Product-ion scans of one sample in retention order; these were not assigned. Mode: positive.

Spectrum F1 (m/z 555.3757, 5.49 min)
[553.3286, 97]
[553.2841, 68]
[553.2497, 79]
[552.3943, 75]
[552.3365, 64]
[523.3582, 96]
[499.2447, 99]
[473.3211, 62]
[456.3203, 157]
[455.3127, 462]
[454.3031, 100]
[431.2520, 78]
[355.2677, 73]
[333.2068, 68]
[278.0950, 66]
[277.0927, 326]
[166.0886, 68]
[132.0768, 77]
[131.0744, 999]
[130.0919, 55]
[117.0932, 74]
[103.0799, 311]

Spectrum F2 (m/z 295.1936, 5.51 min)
[277.1832, 95]
[249.1903, 57]
[224.1294, 112]
[209.0711, 66]
[203.1156, 204]
[174.0963, 253]
[159.1194, 61]
[154.0793, 155]
[153.0712, 77]
[149.0625, 60]
[147.1192, 66]
[137.0607, 101]
[135.1200, 59]
[123.0479, 999]
[121.1044, 93]
[119.0900, 94]
[107.0906, 62]
[105.0740, 58]
[93.0744, 114]
[91.0582, 76]
[81.0750, 79]
[79.0589, 77]

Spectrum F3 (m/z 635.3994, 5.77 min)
[635.3995, 999]
[565.3838, 13]
[564.3821, 71]
[563.3788, 214]
[337.2386, 11]

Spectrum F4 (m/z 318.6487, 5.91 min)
[300.0421, 211]
[283.0333, 125]
[282.0315, 999]
[264.0212, 430]
[256.0514, 288]
[254.0363, 107]
[238.0412, 417]
[228.0583, 189]
[222.0110, 287]
[220.0327, 174]
[210.0473, 165]
[204.0024, 130]
[202.0199, 159]
[147.1208, 113]
[145.1048, 133]
[135.1212, 159]
[133.1004, 130]
[121.1064, 115]
[119.0901, 147]
[105.0743, 151]
[95.0896, 177]
[93.0725, 102]

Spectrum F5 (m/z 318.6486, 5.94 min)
[300.0428, 170]
[283.0327, 102]
[282.0321, 999]
[264.0221, 325]
[256.0527, 329]
[254.0388, 160]
[246.0094, 130]
[240.0186, 113]
[238.0415, 214]
[228.0575, 116]
[222.0107, 239]
[220.0301, 149]
[210.0467, 140]
[204.0007, 148]
[202.0197, 147]
[159.1203, 128]
[147.1213, 117]
[145.1056, 179]
[133.1063, 93]
[119.0893, 93]
[107.0897, 84]
[105.0740, 104]

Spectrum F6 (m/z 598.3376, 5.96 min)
[462.2696, 83]
[356.2696, 219]
[355.2654, 724]
[337.2548, 68]
[209.0662, 128]
[208.0642, 962]
[191.0570, 78]
[190.0534, 612]
[163.0623, 121]
[162.0589, 999]
[147.0659, 53]
[146.0639, 330]

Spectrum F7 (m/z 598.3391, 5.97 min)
[462.2687, 79]
[356.2686, 241]
[355.2662, 700]
[337.2567, 61]
[245.1578, 41]
[213.1671, 48]
[209.0679, 126]
[208.0640, 985]
[191.0563, 75]
[190.0540, 595]
[163.0625, 107]
[162.0591, 999]
[146.0634, 213]

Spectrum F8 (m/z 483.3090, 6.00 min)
[483.3093, 999]
[481.2908, 107]
[468.2112, 31]
[467.2063, 73]
[465.3004, 76]
[435.2535, 30]
[355.2646, 43]
[354.2085, 45]
[353.2036, 175]
[336.1957, 53]
[335.1929, 218]
[333.2422, 37]
[317.1799, 61]
[282.0281, 40]
[266.0339, 30]
[189.1309, 65]
[161.1330, 30]
[149.1006, 121]
[133.1068, 29]
[121.1050, 32]
[119.0897, 27]
[95.0906, 30]

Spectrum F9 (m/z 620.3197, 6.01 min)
[620.3195, 688]
[502.2556, 50]
[484.2477, 44]
[414.2694, 56]
[413.2697, 292]
[231.0487, 147]
[230.0458, 999]
[148.0082, 45]

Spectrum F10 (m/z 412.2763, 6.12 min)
[395.2293, 165]
[358.2852, 251]
[357.2806, 999]
[275.2041, 93]
[261.1889, 77]
[247.1722, 125]
[221.1575, 88]
[215.1823, 128]
[201.1675, 59]
[195.1414, 73]
[175.1517, 92]
[163.1512, 79]
[161.1358, 117]
[149.1367, 132]
[147.1213, 110]
[135.1197, 135]
[133.1053, 82]
[121.1059, 69]
[119.0887, 72]
[109.1057, 127]
[107.0897, 75]
[95.0891, 102]

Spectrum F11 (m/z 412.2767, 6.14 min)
[395.2281, 107]
[358.2856, 268]
[357.2809, 999]
[275.2030, 87]
[261.1886, 78]
[247.1729, 131]
[221.1563, 87]
[215.1831, 117]
[201.1665, 61]
[175.1527, 64]
[163.1524, 79]
[161.1364, 130]
[159.1201, 83]
[149.1362, 154]
[147.1214, 158]
[135.1214, 144]
[133.1057, 100]
[121.1058, 79]
[119.0892, 90]
[109.1057, 122]
[107.0912, 85]
[95.0896, 74]

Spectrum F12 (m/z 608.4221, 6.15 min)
[468.2739, 60]
[467.2696, 225]
[450.2625, 124]
[449.2599, 474]
[447.2451, 73]
[432.2531, 48]
[431.2491, 166]
[413.2381, 52]
[359.2889, 49]
[358.2852, 290]
[357.2815, 999]
[339.2702, 44]
[215.1828, 41]

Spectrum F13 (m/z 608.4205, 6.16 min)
[468.2723, 63]
[467.2690, 224]
[450.2621, 125]
[449.2585, 456]
[447.2414, 67]
[432.2519, 56]
[431.2481, 159]
[358.2846, 300]
[357.2809, 999]

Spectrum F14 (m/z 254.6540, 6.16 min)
[225.1353, 999]
[217.0780, 622]
[203.0634, 446]
[197.1041, 518]
[193.0426, 569]
[189.0467, 389]
[184.0990, 440]
[177.0884, 371]
[170.0827, 661]
[163.0750, 383]
[143.0579, 657]
[133.1047, 421]
[130.0502, 619]
[123.0434, 447]
[121.1050, 423]
[119.0887, 535]
[109.1056, 557]
[107.0896, 860]
[105.0731, 674]
[95.0895, 649]
[93.0734, 641]
[91.0583, 519]

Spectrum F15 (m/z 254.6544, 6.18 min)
[239.0989, 393]
[225.1362, 999]
[217.0784, 722]
[207.0590, 400]
[203.0636, 401]
[197.1032, 375]
[184.0967, 411]
[170.0817, 752]
[163.0745, 394]
[150.0668, 531]
[147.1211, 389]
[143.0593, 430]
[130.0499, 644]
[119.0890, 570]
[109.1051, 646]
[107.0899, 978]
[105.0734, 799]
[95.0897, 662]
[93.0738, 413]
[91.0579, 675]
[81.0746, 574]
[79.0588, 406]

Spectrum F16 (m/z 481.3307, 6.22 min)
[481.3307, 999]
[479.2814, 18]
[468.2748, 26]
[463.3254, 21]
[450.2611, 46]
[449.2578, 17]
[438.2684, 32]
[437.2664, 101]
[432.2503, 33]
[398.2796, 38]
[397.2740, 89]
[353.2033, 50]
[341.2118, 21]
[336.1939, 17]
[335.1926, 60]
[313.2193, 36]
[307.2870, 48]
[306.2819, 104]
[271.1836, 20]
[191.1086, 22]
[184.0776, 17]
[149.1004, 25]

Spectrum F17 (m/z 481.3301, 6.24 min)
[481.3305, 999]
[479.2910, 19]
[468.2763, 24]
[463.3253, 14]
[450.2644, 34]
[449.2582, 19]
[438.2672, 20]
[437.2668, 103]
[432.2546, 38]
[419.2564, 15]
[398.2766, 31]
[397.2757, 81]
[353.2017, 56]
[341.2157, 17]
[336.1949, 25]
[335.1916, 73]
[313.2173, 23]
[307.2842, 31]
[306.2811, 80]
[191.1089, 22]
[184.0765, 67]
[149.1002, 18]

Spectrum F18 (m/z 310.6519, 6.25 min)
[284.0461, 176]
[267.0398, 91]
[266.0361, 999]
[248.0259, 455]
[240.0573, 284]
[239.1825, 75]
[238.0425, 444]
[230.0156, 164]
[227.1824, 62]
[222.0478, 205]
[220.0317, 245]
[204.0376, 126]
[202.0216, 155]
[199.1511, 80]
[186.0270, 83]
[159.1206, 75]
[147.1210, 95]
[145.1051, 91]
[133.1057, 71]
[123.0474, 297]
[119.0892, 65]
[107.0895, 79]

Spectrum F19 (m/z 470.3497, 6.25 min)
[470.3487, 999]
[468.2872, 82]
[467.2870, 100]
[449.2570, 79]
[431.2491, 90]
[413.2408, 80]
[379.2516, 98]
[278.2218, 72]
[277.2192, 320]
[266.0371, 80]
[259.2099, 71]
[161.1368, 91]
[149.1380, 100]
[149.1007, 79]
[144.1070, 74]
[135.1193, 134]
[121.1053, 219]
[109.1044, 102]
[107.0903, 108]
[95.0888, 94]
[93.0729, 87]
[85.0337, 294]

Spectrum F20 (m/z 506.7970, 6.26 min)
[467.2703, 85]
[465.2567, 77]
[450.2632, 72]
[449.2578, 171]
[447.2430, 136]
[431.2450, 121]
[429.2299, 120]
[411.2257, 97]
[358.2848, 127]
[357.2807, 491]
[356.2690, 314]
[355.2644, 831]
[311.1524, 71]
[302.1458, 76]
[284.0458, 150]
[267.0400, 115]
[266.0364, 999]
[248.0247, 280]
[247.1729, 83]
[230.0154, 139]
[161.1364, 108]
[147.1201, 95]

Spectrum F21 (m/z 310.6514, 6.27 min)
[284.0478, 125]
[267.0396, 93]
[266.0367, 999]
[249.0304, 57]
[248.0260, 369]
[240.0574, 276]
[239.1833, 70]
[238.0420, 444]
[230.0134, 150]
[227.1829, 57]
[222.0471, 197]
[220.0322, 261]
[204.0356, 129]
[202.0205, 134]
[186.0268, 69]
[159.1197, 64]
[145.1047, 80]
[133.1053, 62]
[123.0478, 179]
[119.0905, 62]
[107.0902, 64]
[105.0728, 56]

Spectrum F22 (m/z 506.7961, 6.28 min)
[505.2924, 96]
[467.2680, 94]
[465.2539, 136]
[449.2578, 199]
[447.2410, 202]
[431.2466, 96]
[429.2326, 150]
[411.2238, 123]
[358.2841, 154]
[357.2815, 504]
[356.2703, 269]
[355.2656, 999]
[311.1560, 90]
[302.1450, 99]
[284.0467, 179]
[267.0409, 91]
[266.0365, 989]
[248.0264, 411]
[247.1693, 112]
[230.0165, 110]
[161.1392, 97]
[147.1211, 103]

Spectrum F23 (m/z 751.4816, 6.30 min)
[751.4818, 999]
[681.4673, 5]
[680.4654, 25]
[679.4589, 66]
[620.2864, 5]
[315.1741, 5]
[287.1759, 5]
[131.0744, 5]

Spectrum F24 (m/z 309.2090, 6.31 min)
[284.0482, 144]
[267.0392, 111]
[266.0361, 999]
[249.0301, 65]
[248.0258, 367]
[240.0574, 250]
[239.1814, 91]
[238.0421, 505]
[230.0155, 155]
[222.0468, 185]
[220.0312, 258]
[204.0378, 80]
[202.0204, 165]
[199.1515, 70]
[186.0257, 83]
[184.0116, 68]
[159.1200, 87]
[147.1202, 82]
[145.1048, 79]
[123.0474, 240]
[119.0895, 140]
[107.0897, 65]

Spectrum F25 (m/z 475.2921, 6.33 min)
[475.2898, 999]
[473.3233, 216]
[472.3583, 69]
[468.2732, 83]
[467.2738, 231]
[450.2654, 166]
[449.2594, 590]
[439.7854, 117]
[439.2849, 191]
[432.2530, 151]
[431.2508, 389]
[413.2390, 121]
[337.2053, 89]
[306.2844, 240]
[248.0249, 79]
[189.1310, 178]
[187.1517, 73]
[150.1012, 69]
[149.1000, 439]
[135.1227, 88]
[133.1039, 110]
[109.1060, 75]

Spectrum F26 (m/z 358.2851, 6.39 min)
[358.2865, 361]
[261.1886, 340]
[247.1741, 679]
[215.1832, 849]
[201.1669, 354]
[187.1519, 347]
[175.1525, 492]
[173.1360, 342]
[161.1374, 666]
[159.1215, 468]
[149.1362, 450]
[147.1206, 823]
[135.1210, 841]
[133.1054, 999]
[121.1054, 641]
[119.0898, 646]
[109.1055, 461]
[107.0900, 762]
[105.0742, 535]
[95.0907, 559]
[93.0729, 344]
[81.0742, 370]

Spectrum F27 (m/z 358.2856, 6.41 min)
[358.2833, 594]
[261.1873, 491]
[247.1749, 529]
[221.1572, 555]
[215.1840, 977]
[201.1687, 362]
[195.1422, 373]
[175.1537, 388]
[163.1524, 394]
[161.1362, 878]
[149.1372, 999]
[147.1212, 825]
[145.1058, 366]
[135.1206, 947]
[133.1056, 859]
[121.1050, 899]
[119.0892, 780]
[109.1057, 572]
[107.0898, 681]
[105.0747, 607]
[95.0899, 756]
[93.0746, 379]

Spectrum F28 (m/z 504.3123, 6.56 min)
[504.3112, 999]
[502.3867, 75]
[502.3556, 99]
[502.3228, 49]
[501.3541, 160]
[469.3029, 81]
[468.8011, 226]
[468.3004, 421]
[467.2692, 44]
[449.2598, 70]
[433.2833, 44]
[337.2778, 39]
[266.0364, 47]
[201.1018, 38]
[195.0097, 52]
[184.0815, 48]
[181.0844, 50]
[131.0724, 78]
[104.1119, 50]
[103.0805, 39]
[95.0898, 38]
[81.0744, 40]

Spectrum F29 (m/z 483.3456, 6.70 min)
[483.3458, 999]
[481.3316, 112]
[480.2728, 9]
[465.3298, 6]
[464.2945, 8]
[333.2423, 24]
[315.2343, 5]
[313.2735, 6]
[308.2928, 12]
[184.0760, 10]
[165.0950, 5]
[149.0979, 7]
[147.1216, 9]

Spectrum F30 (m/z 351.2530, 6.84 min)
[351.2526, 999]
[349.2383, 387]
[337.2093, 66]
[335.1905, 98]
[333.2409, 28]
[275.1148, 39]
[208.9971, 27]
[203.0631, 30]
[202.1249, 28]
[197.0501, 33]
[193.1199, 94]
[179.0360, 29]
[177.1077, 29]
[167.0352, 27]
[151.0466, 27]
[138.0582, 28]
[135.1204, 28]
[123.0486, 153]
[121.1043, 29]
[116.9889, 42]
[98.9799, 30]
[95.0886, 46]

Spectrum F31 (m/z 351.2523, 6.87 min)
[351.2529, 999]
[349.2378, 420]
[337.2071, 52]
[335.1883, 36]
[333.1596, 24]
[302.2181, 26]
[231.0976, 34]
[229.0806, 32]
[193.1215, 36]
[190.9880, 29]
[189.0142, 28]
[179.0336, 31]
[177.1121, 30]
[167.0369, 32]
[137.0664, 28]
[135.1212, 32]
[124.0500, 30]
[123.0473, 201]
[121.1027, 32]
[121.0325, 23]
[98.9786, 64]
[81.0741, 42]

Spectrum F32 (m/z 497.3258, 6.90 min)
[497.3264, 999]
[495.3120, 76]
[478.3314, 7]
[443.2522, 12]
[371.2148, 11]
[367.2206, 10]
[353.2041, 13]
[350.2449, 10]
[335.1923, 10]
[313.2791, 8]
[185.0816, 8]
[184.0769, 173]
[125.0038, 19]
[104.1115, 38]
[93.0736, 7]

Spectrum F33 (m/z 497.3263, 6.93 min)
[497.3257, 999]
[495.3124, 93]
[495.2372, 8]
[479.3212, 15]
[478.3212, 10]
[411.2517, 8]
[385.2255, 11]
[367.2196, 14]
[353.2025, 12]
[335.1930, 9]
[313.2746, 12]
[258.1175, 10]
[185.0791, 17]
[184.0773, 190]
[125.0025, 14]
[104.1113, 50]
[95.0883, 9]
[86.1016, 12]

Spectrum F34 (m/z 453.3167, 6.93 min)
[453.3124, 999]
[451.3621, 123]
[450.3599, 171]
[357.2845, 59]
[353.2033, 45]
[337.2086, 45]
[317.2463, 90]
[202.1016, 36]
[189.1279, 35]
[177.0941, 32]
[165.0949, 61]
[159.1229, 32]
[149.1362, 32]
[144.1079, 49]
[137.0641, 92]
[123.0470, 43]
[121.1056, 39]
[115.0416, 102]
[109.1063, 44]
[95.0900, 91]
[93.0718, 65]
[85.0328, 115]

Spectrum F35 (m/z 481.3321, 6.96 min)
[481.3309, 999]
[479.2911, 34]
[355.2179, 22]
[318.2495, 32]
[317.2480, 133]
[280.1548, 17]
[240.1028, 127]
[224.0984, 20]
[187.0399, 65]
[185.0781, 20]
[184.0767, 355]
[181.0291, 85]
[166.0682, 23]
[165.0923, 31]
[125.0035, 135]
[104.1115, 258]
[86.1013, 101]

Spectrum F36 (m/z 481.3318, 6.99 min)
[481.3303, 999]
[479.3165, 55]
[445.2737, 20]
[355.2197, 21]
[343.2265, 18]
[318.2574, 19]
[317.2473, 109]
[240.1022, 85]
[224.0957, 26]
[187.0414, 66]
[185.0852, 26]
[184.0768, 363]
[181.0298, 82]
[166.0676, 17]
[165.0953, 47]
[149.1001, 25]
[125.0035, 137]
[109.1034, 16]
[105.0746, 18]
[104.1110, 287]
[95.0909, 19]
[86.1012, 40]

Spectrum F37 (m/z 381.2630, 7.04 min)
[381.2624, 999]
[371.2094, 47]
[369.1988, 33]
[356.2255, 57]
[355.2187, 300]
[354.2039, 36]
[353.1992, 74]
[338.2102, 69]
[337.2088, 348]
[335.1917, 49]
[319.1995, 95]
[261.1033, 55]
[175.1518, 30]
[157.1028, 37]
[145.1042, 43]
[128.9913, 30]
[107.0896, 30]
[95.0895, 32]
[81.0750, 31]

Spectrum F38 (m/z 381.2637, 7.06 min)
[381.2633, 999]
[372.2188, 41]
[371.2148, 87]
[355.2177, 262]
[353.2027, 107]
[338.2116, 40]
[337.2088, 360]
[335.1915, 54]
[319.1926, 47]
[271.1287, 44]
[157.1072, 44]
[149.1390, 40]
[147.1158, 38]
[133.1023, 50]
[123.0469, 43]
[119.0897, 42]
[113.0028, 39]
[109.1040, 49]

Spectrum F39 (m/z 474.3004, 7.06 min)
[474.3010, 999]
[439.2908, 58]
[438.7931, 282]
[438.2901, 459]
[430.3015, 27]
[259.1399, 29]
[230.1219, 62]
[223.1332, 27]
[202.1061, 31]
[201.1000, 46]
[194.1094, 35]
[181.0849, 27]
[165.0945, 88]
[161.1363, 28]
[151.0787, 36]
[149.1030, 27]
[147.1231, 25]
[139.0280, 38]
[131.0740, 49]
[123.1225, 29]
[121.1046, 41]
[107.0896, 27]

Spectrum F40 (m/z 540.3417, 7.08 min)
[540.3405, 999]
[538.3373, 15]
[538.2733, 13]
[537.3360, 22]
[511.8470, 13]
[511.3400, 35]
[505.3346, 22]
[504.8301, 39]
[504.3317, 94]
[477.2760, 13]
[419.2362, 13]
[361.1898, 15]
[331.2147, 12]
[303.1445, 12]
[242.2899, 28]
[163.1009, 11]
[135.0828, 14]
[132.1074, 16]
[131.0754, 29]
[117.0939, 39]
[93.0743, 18]
[87.0481, 11]

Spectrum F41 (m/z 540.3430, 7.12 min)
[540.3414, 999]
[538.3458, 16]
[538.2969, 12]
[537.3317, 24]
[535.3220, 17]
[511.8387, 40]
[511.3318, 14]
[504.8328, 42]
[504.3299, 42]
[498.3702, 23]
[497.3649, 59]
[419.2269, 12]
[361.1864, 26]
[230.1055, 13]
[161.1353, 21]
[131.0777, 23]
[103.0413, 19]

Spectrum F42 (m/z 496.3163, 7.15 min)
[496.3142, 999]
[494.3553, 42]
[493.3047, 34]
[478.3543, 19]
[467.3147, 33]
[460.3120, 26]
[447.2715, 20]
[429.3021, 34]
[425.1863, 20]
[389.2103, 21]
[333.2465, 15]
[331.2013, 18]
[189.1668, 15]
[184.0764, 53]
[174.0922, 18]
[173.0221, 19]
[165.0943, 17]
[155.0140, 114]
[147.1228, 24]
[121.1056, 18]
[117.0965, 28]
[98.9898, 29]

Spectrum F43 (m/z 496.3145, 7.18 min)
[496.3140, 999]
[494.3564, 26]
[493.2968, 29]
[467.8108, 28]
[467.3082, 42]
[461.2997, 15]
[460.3023, 14]
[389.2140, 22]
[369.1962, 15]
[333.2414, 14]
[331.1802, 17]
[184.0785, 41]
[173.0251, 15]
[155.0137, 100]
[135.1193, 15]
[104.1088, 20]
[98.9883, 19]
[83.0891, 14]

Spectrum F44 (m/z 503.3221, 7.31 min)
[503.3237, 999]
[501.3640, 70]
[500.3779, 45]
[468.8154, 22]
[468.3183, 66]
[467.8158, 240]
[467.3113, 377]
[451.2737, 22]
[433.2633, 16]
[389.2527, 19]
[339.2317, 22]
[201.0975, 18]
[131.0734, 33]
[95.0896, 18]

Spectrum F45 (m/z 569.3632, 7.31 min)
[569.3623, 999]
[540.8566, 15]
[540.3592, 18]
[535.3119, 8]
[534.3602, 11]
[533.8529, 21]
[533.3560, 49]
[478.2665, 7]
[477.2657, 9]
[419.2206, 6]
[361.1791, 13]
[357.2496, 6]
[242.2935, 7]
[175.1382, 10]
[165.0946, 7]
[142.9436, 6]
[131.0749, 19]
[117.0958, 11]
[109.1047, 7]
[103.0433, 10]
[87.0482, 6]
[81.0353, 7]

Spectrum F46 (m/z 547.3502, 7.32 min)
[547.3492, 999]
[545.3507, 34]
[544.3385, 9]
[523.3432, 8]
[518.8492, 10]
[518.3463, 16]
[512.3341, 9]
[511.8428, 26]
[511.3390, 55]
[505.3301, 9]
[491.2827, 14]
[487.2858, 20]
[433.2489, 11]
[375.2031, 13]
[255.1581, 9]
[233.1763, 9]
[194.1150, 8]
[184.0764, 10]
[161.0863, 8]
[117.0947, 26]
[103.0434, 25]
[99.0825, 8]

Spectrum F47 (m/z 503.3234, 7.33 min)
[503.3229, 999]
[501.3866, 48]
[501.3289, 29]
[500.3790, 43]
[468.3153, 75]
[467.8156, 257]
[467.3137, 401]
[438.2870, 18]
[433.2643, 25]
[131.0761, 35]

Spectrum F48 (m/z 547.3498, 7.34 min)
[547.3494, 999]
[545.3695, 17]
[519.3478, 8]
[518.8461, 11]
[518.3462, 20]
[511.8380, 21]
[511.3391, 33]
[505.3300, 14]
[488.2845, 9]
[487.2859, 37]
[433.2436, 13]
[375.2040, 17]
[317.1576, 13]
[313.1984, 8]
[255.1630, 9]
[184.0800, 21]
[175.1359, 13]
[161.0836, 8]
[149.1001, 9]
[131.0723, 12]
[115.0851, 8]
[103.0418, 14]

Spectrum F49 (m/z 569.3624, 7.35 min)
[569.3621, 999]
[567.3660, 11]
[566.3745, 9]
[540.8665, 32]
[540.3580, 20]
[535.3181, 12]
[534.3586, 13]
[533.8602, 27]
[533.3474, 40]
[419.2278, 17]
[389.2533, 11]
[361.1826, 27]
[233.1820, 8]
[175.1363, 14]
[165.0937, 9]
[131.0741, 34]
[117.0941, 18]
[103.0441, 14]

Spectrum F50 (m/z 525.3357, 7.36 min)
[525.3350, 999]
[523.3298, 28]
[496.8327, 27]
[496.3329, 35]
[489.3241, 85]
[341.3088, 33]
[185.0746, 32]
[184.0774, 585]
[131.0719, 32]
[125.0045, 31]
[104.1114, 97]

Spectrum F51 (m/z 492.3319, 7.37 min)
[490.3223, 352]
[489.3227, 574]
[489.2818, 340]
[403.2269, 441]
[155.0150, 676]
[145.1071, 441]
[131.0729, 999]
[95.0872, 400]

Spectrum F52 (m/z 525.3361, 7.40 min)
[525.3351, 999]
[506.3633, 20]
[505.3082, 22]
[497.3328, 14]
[496.8270, 17]
[496.3294, 27]
[489.3204, 19]
[447.2585, 13]
[389.2563, 15]
[389.2186, 20]
[341.3080, 31]
[331.1767, 20]
[185.0768, 25]
[184.0766, 325]
[175.1371, 19]
[124.9999, 14]
[117.0948, 13]
[115.0795, 13]
[104.1117, 73]
[86.1013, 13]

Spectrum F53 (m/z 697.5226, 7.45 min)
[697.5236, 999]
[695.4382, 21]
[694.9400, 22]
[694.4362, 37]
[694.3816, 10]
[693.9319, 12]
[612.9183, 22]
[612.4147, 50]
[509.2984, 9]
[357.2482, 8]
[233.1767, 7]
[175.1371, 20]
[157.1057, 8]
[131.0728, 8]
[117.0960, 20]

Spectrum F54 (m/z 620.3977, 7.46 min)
[620.3950, 999]
[618.4084, 16]
[617.3994, 27]
[617.3604, 19]
[591.3860, 15]
[585.3929, 59]
[584.8857, 107]
[584.3849, 164]
[501.3049, 14]
[391.2348, 14]
[353.2069, 15]
[323.2603, 32]
[322.2475, 26]
[321.2444, 123]
[313.1999, 13]
[195.0047, 14]
[189.1161, 19]
[131.0739, 97]
[121.1051, 12]
[117.0949, 28]
[103.0786, 27]
[99.0845, 17]

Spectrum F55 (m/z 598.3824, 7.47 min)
[598.3832, 999]
[595.3556, 17]
[563.8948, 14]
[563.3802, 38]
[562.8760, 82]
[562.3692, 139]
[303.1441, 11]
[299.2586, 44]
[283.2595, 10]
[279.2283, 14]
[259.1424, 10]
[247.2456, 11]
[230.1238, 12]
[194.1072, 11]
[175.1342, 22]
[149.1364, 11]
[133.1031, 13]
[131.0738, 40]
[125.1007, 10]
[117.0933, 21]
[103.0809, 16]
[81.0357, 14]

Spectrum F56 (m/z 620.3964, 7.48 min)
[620.3965, 999]
[618.4088, 14]
[617.4275, 16]
[617.3735, 15]
[591.3962, 14]
[585.3839, 31]
[584.8888, 66]
[584.3837, 138]
[371.2158, 23]
[357.2456, 16]
[353.1996, 17]
[333.2480, 14]
[323.2637, 11]
[321.2421, 51]
[259.1417, 14]
[255.1653, 13]
[233.1804, 15]
[230.1219, 18]
[175.1373, 16]
[131.0757, 42]
[117.0944, 33]
[103.0791, 12]

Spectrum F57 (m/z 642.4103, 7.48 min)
[642.4087, 999]
[640.4896, 16]
[613.9030, 24]
[613.4044, 22]
[606.9014, 68]
[606.3984, 62]
[470.3701, 17]
[469.3659, 49]
[375.2483, 15]
[358.2371, 25]
[357.2344, 61]
[345.2391, 18]
[343.2222, 22]
[339.2247, 32]
[321.2443, 15]
[295.2284, 23]
[291.2253, 18]
[175.1363, 29]
[165.0948, 41]
[131.0749, 67]
[117.0947, 28]
[103.0448, 20]

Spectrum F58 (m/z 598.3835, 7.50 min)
[598.3832, 999]
[596.3945, 8]
[595.3953, 8]
[595.3493, 10]
[593.3536, 10]
[577.3531, 8]
[570.3781, 9]
[569.8811, 11]
[569.3785, 15]
[563.8826, 8]
[563.3768, 16]
[562.8696, 36]
[562.3724, 52]
[535.3140, 6]
[477.2784, 9]
[361.1871, 19]
[303.1455, 8]
[299.2577, 13]
[175.1361, 21]
[131.0713, 9]
[117.0952, 29]
[103.0433, 12]

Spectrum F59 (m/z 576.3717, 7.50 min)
[576.3688, 999]
[574.3749, 12]
[573.3794, 17]
[573.3438, 13]
[549.3320, 10]
[547.8652, 17]
[547.3655, 15]
[541.3582, 19]
[540.8584, 62]
[540.3608, 104]
[505.3320, 12]
[259.1461, 11]
[233.1827, 10]
[201.1014, 10]
[194.1090, 9]
[175.1359, 21]
[131.0753, 43]
[117.0953, 18]
[99.0737, 9]

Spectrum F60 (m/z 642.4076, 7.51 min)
[642.4086, 999]
[639.3735, 12]
[623.3636, 11]
[613.8991, 11]
[613.4076, 18]
[607.3981, 11]
[606.8970, 17]
[606.3984, 34]
[469.3697, 42]
[447.2979, 13]
[391.1954, 15]
[357.2283, 15]
[346.2772, 14]
[333.2425, 68]
[321.2458, 19]
[313.1991, 13]
[255.1698, 17]
[233.1799, 13]
[175.1360, 17]
[165.0944, 33]
[131.0736, 37]
[117.0949, 47]

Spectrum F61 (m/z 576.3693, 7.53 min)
[576.3682, 999]
[574.3287, 7]
[573.3439, 15]
[548.3702, 7]
[547.8709, 11]
[547.3672, 19]
[541.3455, 8]
[540.8593, 18]
[540.3528, 27]
[434.2414, 8]
[429.2876, 8]
[375.1991, 9]
[317.1628, 10]
[255.1617, 9]
[233.1785, 8]
[175.1376, 22]
[131.0741, 15]
[118.0986, 7]
[117.0944, 42]
[103.0420, 8]
[99.0855, 15]
[81.0385, 9]

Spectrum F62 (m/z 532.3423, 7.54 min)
[532.3426, 999]
[497.3363, 84]
[496.8315, 243]
[496.3322, 429]
[131.0727, 41]

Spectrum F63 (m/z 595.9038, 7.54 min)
[594.3519, 273]
[593.3969, 214]
[593.3489, 541]
[592.8972, 535]
[592.3955, 983]
[569.8790, 282]
[569.3815, 742]
[562.8707, 372]
[562.3741, 931]
[535.3079, 435]
[477.2656, 334]
[447.2874, 237]
[419.2259, 577]
[361.1904, 474]
[331.2155, 280]
[233.1765, 677]
[175.1358, 618]
[157.1120, 338]
[147.0685, 212]
[131.0757, 672]
[117.0956, 999]
[103.0432, 435]

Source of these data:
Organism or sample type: Mus musculus
Instrument: impact
Treatment: Trypanosoma cruzi infection (CL+Luc)
Infection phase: post
Time: day 28 post-infection
Extract: 50% methanol
Health: Chagas disease (infected)
Latitude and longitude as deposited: 32.84 N, 117.26 W
Method: LC-MS C18 positive ESI, maXis Impact
Material: feces
Tags: Chagas, fecal, Trypanosoma cruzi
Repository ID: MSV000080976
